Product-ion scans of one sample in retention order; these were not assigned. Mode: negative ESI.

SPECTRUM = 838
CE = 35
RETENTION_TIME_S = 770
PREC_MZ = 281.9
236.0	999
246.0	70
264.0	38

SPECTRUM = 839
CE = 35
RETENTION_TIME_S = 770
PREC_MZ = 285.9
239.9	999
241.9	83
250.1	28
214.1	27
257.9	23

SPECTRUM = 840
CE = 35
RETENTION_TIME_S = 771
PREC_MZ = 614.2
614.1	999
584.9	859
555.5	500
328.9	430
568.1	127
432.1	91
522.5	85

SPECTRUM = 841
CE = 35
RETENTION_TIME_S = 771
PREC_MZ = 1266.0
1106.4	999
906.0	395

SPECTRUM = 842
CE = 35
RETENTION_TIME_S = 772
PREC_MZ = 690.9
663.9	999
690.7	530
645.0	410
671.7	340
673.1	314

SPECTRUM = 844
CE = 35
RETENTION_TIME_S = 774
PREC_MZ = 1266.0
939.6	999
1106.2	814
1256.4	737
1215.2	730
1246.2	360

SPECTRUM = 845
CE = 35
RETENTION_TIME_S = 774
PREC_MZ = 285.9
239.9	999
241.9	85
267.7	56
257.7	40
136.9	23

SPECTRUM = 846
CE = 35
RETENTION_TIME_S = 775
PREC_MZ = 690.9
644.7	999
352.4	541
662.5	506
670.6	224
648.4	178

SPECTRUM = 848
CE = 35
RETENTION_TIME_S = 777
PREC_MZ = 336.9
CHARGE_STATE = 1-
293.0	999
190.9	808
290.8	184
147.0	64
291.4	64
207.3	61
249.4	55
250.1	50
320.0	48
301.0	40

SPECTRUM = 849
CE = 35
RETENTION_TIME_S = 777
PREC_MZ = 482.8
437.0	999
464.5	521
448.0	260
445.3	188
438.9	149
440.8	145
460.5	130
337.1	118
375.1	94
482.9	90

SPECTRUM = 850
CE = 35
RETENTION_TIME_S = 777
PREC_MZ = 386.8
341.1	999
369.0	108
378.5	51
291.1	47
318.2	23
343.0	23
303.0	21
315.0	20

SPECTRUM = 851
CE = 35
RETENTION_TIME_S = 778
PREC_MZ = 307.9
263.9	999
215.9	382
260.9	123
262.2	63
289.3	60
218.0	45
216.8	45
224.1	32
272.0	29
226.1	26

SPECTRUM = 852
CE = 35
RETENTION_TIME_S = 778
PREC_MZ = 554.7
312.8	999
536.9	897
507.0	774
511.2	711
443.0	447
501.2	392
467.0	392
531.6	248
441.8	119

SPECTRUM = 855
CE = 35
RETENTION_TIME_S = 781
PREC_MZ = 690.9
676.6	999
667.1	852
626.7	684
672.9	522
326.4	215
539.8	197
628.8	147
544.1	102

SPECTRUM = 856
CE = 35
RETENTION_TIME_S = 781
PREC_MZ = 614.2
530.4	999
590.8	794
549.9	584
568.0	516
422.2	460
569.5	344
577.7	329
596.0	150
570.4	104

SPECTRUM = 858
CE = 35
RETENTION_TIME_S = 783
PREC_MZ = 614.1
567.9	999
578.2	564
569.7	506
592.4	411
568.7	328
500.8	237
526.7	223
591.8	164
455.8	133
524.9	126

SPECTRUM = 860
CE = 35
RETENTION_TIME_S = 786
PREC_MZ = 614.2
533.4	999
523.7	767
482.9	577
569.2	530
579.4	261
578.6	213
563.3	167
522.2	163

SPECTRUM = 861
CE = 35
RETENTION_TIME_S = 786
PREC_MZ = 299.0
253.0	999
255.0	44
280.9	33

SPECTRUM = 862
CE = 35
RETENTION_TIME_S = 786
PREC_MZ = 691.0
646.7	999
672.9	803
645.1	531
583.4	529
341.4	445
606.9	367
477.0	255

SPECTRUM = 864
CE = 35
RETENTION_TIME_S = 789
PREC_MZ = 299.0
253.0	999
254.9	55
281.1	53

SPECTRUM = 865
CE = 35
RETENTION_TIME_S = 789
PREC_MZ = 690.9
644.8	999
681.3	481
674.1	394
647.3	176
663.6	78

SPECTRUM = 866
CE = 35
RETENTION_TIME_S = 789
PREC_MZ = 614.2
607.2	999
605.0	869
567.7	448
596.8	333
549.0	254
570.7	203
595.8	185
524.6	138

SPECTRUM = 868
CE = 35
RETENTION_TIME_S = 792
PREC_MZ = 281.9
236.0	999
246.0	66
263.9	62

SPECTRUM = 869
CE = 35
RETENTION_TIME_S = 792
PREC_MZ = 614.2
596.8	999
567.8	920
569.0	878
479.9	669
595.9	369
530.0	184
499.8	101
391.8	85
613.9	77

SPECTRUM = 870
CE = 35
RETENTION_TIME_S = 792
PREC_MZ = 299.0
253.0	999
254.9	67
207.0	44
283.2	41
280.9	39

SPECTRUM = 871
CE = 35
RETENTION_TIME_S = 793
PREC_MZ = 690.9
615.4	999
644.8	951
672.8	437
623.2	341
663.8	262
617.2	225
657.8	114

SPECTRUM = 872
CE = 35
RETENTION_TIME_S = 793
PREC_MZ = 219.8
201.8	999
204.8	412
175.8	167
172.9	152
192.2	49
145.2	44
145.9	36
184.0	32
219.9	32
191.1	21

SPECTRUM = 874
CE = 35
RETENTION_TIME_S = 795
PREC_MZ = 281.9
235.9	999
264.0	64
237.8	44
252.0	23

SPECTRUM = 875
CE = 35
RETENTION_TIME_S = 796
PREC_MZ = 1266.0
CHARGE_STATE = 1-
1106.1	999
1168.2	92

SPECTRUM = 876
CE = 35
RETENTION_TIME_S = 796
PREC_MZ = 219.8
201.9	999
204.8	428
184.1	114
175.0	87
174.0	74
176.0	49
131.4	39
130.0	38
162.9	36
192.0	32

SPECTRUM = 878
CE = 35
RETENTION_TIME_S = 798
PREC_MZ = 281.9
235.9	999
263.9	81
237.8	32
236.5	29
245.9	28
254.1	21

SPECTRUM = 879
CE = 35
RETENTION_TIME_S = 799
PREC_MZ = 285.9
240.0	999
241.9	36
214.1	36
257.8	30
249.9	26
197.7	22
243.0	21

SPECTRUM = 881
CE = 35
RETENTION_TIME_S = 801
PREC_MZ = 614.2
590.4	999
582.0	839
568.8	728
595.8	692
477.6	502
605.3	452
541.9	426
594.8	283
469.7	226
587.1	223

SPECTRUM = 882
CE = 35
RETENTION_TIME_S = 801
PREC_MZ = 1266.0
1105.9	999
1006.3	478

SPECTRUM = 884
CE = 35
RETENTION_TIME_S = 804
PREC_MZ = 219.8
201.8	999
204.9	606
176.0	177
184.0	169
177.2	83
220.2	59
181.6	58
173.9	55
173.1	49
138.1	25

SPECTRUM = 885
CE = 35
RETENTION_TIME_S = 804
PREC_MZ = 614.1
607.8	999
611.8	938
595.9	707
558.0	423
614.2	384
568.8	346
524.0	328
528.1	209

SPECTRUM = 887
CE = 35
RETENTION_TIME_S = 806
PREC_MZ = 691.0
659.4	999
646.3	419
627.2	393
500.7	381
635.8	215
654.5	182
682.9	160
675.0	105
629.7	84
599.8	57

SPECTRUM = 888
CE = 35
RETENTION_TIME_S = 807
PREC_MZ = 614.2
594.7	999
596.5	966
595.5	451
568.2	319
567.2	231
468.8	227
525.9	175
542.7	115
540.6	88

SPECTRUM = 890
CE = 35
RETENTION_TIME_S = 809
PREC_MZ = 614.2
614.3	999
460.1	772
524.9	330
552.1	269
567.8	256
570.1	213
600.3	206
516.3	146
357.0	119
605.6	95

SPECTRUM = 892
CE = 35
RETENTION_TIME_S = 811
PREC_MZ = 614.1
568.2	999
607.1	508
605.8	458
473.4	424
593.5	352
578.1	276
569.0	254
479.9	179
595.9	135
497.9	133

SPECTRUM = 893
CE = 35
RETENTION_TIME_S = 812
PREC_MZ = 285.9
239.9	999
241.9	119
241.0	39
224.1	30
257.3	24

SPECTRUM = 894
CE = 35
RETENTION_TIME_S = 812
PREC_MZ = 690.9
644.7	999
600.5	725
628.7	619
646.7	564
633.8	537
672.0	305
663.9	161

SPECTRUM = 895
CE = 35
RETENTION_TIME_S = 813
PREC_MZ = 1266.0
1106.0	999
1187.3	502

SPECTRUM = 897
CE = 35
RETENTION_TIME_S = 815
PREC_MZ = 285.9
239.9	999
242.0	103
197.9	63
267.9	36
224.0	30
257.9	30
250.1	25
270.1	22

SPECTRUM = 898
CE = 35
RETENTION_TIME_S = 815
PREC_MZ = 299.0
253.1	999
255.1	29

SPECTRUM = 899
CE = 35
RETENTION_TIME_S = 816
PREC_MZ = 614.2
567.7	999
614.3	512
524.0	254
439.9	251
571.0	160
595.7	142
569.6	108
568.9	104
547.0	78
593.9	43

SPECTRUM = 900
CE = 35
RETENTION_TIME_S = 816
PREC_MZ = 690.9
673.1	999
602.7	934
622.6	456
672.4	208

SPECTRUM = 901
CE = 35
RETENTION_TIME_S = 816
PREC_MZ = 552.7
302.3	999
506.7	892
552.8	620
535.1	484
538.3	419
462.0	407
543.7	393
520.7	203

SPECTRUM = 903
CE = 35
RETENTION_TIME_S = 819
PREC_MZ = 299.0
253.0	999
255.0	56

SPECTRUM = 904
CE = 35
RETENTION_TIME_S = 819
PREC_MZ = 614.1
567.7	999
570.7	352
604.8	252
542.1	179
381.2	175
541.0	55

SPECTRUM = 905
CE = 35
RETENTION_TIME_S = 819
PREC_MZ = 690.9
644.4	999
672.6	949
633.8	824
684.4	329
585.8	131
647.0	131

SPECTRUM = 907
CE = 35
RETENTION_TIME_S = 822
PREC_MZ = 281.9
235.9	999
238.0	49
263.9	38
246.0	21

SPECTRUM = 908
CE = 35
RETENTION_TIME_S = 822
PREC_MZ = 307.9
263.8	999
215.9	84
217.9	28
262.0	24
235.9	23

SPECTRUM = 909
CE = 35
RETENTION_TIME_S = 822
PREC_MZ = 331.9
285.9	999
240.1	67
304.0	42
313.7	38
287.9	33
242.1	22
187.0	21
289.1	21

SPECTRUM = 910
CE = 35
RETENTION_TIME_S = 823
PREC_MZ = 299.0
253.1	999
255.0	197
235.8	43
271.1	38
193.8	34
237.1	29
192.9	28
281.4	24
280.7	24
225.0	21

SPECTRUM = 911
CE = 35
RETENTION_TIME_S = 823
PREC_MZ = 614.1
523.9	999
468.1	925
569.6	625
606.5	580
534.5	507
604.3	370
308.2	346
526.0	320
525.1	308
557.7	267

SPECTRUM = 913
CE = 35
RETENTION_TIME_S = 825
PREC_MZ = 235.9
145.9	999
191.7	185
147.9	21

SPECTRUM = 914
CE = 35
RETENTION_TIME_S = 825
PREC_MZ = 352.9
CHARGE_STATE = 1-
262.9	999
308.9	289
264.9	285
218.9	95
190.9	57
280.6	30
307.0	25

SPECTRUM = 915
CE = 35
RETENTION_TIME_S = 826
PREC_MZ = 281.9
235.9	999
238.0	49
253.8	30
263.9	23

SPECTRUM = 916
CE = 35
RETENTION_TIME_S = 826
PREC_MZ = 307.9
263.8	999
216.0	397
271.9	36
262.0	33
217.8	27
261.0	23

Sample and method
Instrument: LTQ-FT (Thermo Fisher Scientific)
This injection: blank injection
Data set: LC-MS analysis of parsley
